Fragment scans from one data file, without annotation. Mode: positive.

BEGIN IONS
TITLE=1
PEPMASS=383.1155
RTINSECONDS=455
203.068 9
221.079 5
229.047 24
247.058 54
249.037 5
265.068 24
270.073 11
273.037 19
290.105 2
291.047 100
296.053 5
309.058 70
314.063 8
332.073 10
335.037 40
END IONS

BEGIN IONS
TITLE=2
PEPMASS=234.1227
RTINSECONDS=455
89.985 4
91.964 13
92.972 14
107.995 11
115.988 4
118.086 5
133.975 31
134.970 5
135.927 10
151.985 100
153.937 32
171.948 4
175.001 23
176.953 5
176.980 5
194.991 42
218.007 5
218.140 3
END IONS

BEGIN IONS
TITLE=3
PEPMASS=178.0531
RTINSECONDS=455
89.071 7
96.081 4
113.107 3
153.066 3
154.123 5
155.056 4
156.064 50
171.088 100
171.112 6
171.149 57
171.185 4
END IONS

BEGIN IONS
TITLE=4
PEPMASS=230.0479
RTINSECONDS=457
214.032 100
END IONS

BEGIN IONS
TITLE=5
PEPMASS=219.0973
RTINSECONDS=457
207.014 100
END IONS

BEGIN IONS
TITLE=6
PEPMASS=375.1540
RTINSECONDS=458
229.067 3
241.103 3
243.082 2
255.046 18
267.082 5
269.061 12
273.056 7
285.092 4
301.087 5
303.103 4
311.072 4
329.081 100
END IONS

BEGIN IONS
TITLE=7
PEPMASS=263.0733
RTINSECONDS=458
124.938 6
136.048 100
237.996 4
END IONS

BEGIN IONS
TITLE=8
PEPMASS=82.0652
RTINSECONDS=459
80.948 100
81.034 45
81.045 14
81.070 2
END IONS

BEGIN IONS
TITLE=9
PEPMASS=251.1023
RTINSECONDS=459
186.111 6
233.063 100
233.120 3
END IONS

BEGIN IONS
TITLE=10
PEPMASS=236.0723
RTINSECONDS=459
87.977 7
159.051 19
177.061 53
203.040 13
220.067 100
END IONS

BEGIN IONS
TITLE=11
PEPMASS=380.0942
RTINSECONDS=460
136.940 100
END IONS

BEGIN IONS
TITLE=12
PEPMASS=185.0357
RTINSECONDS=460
158.060 3
161.047 3
176.070 100
END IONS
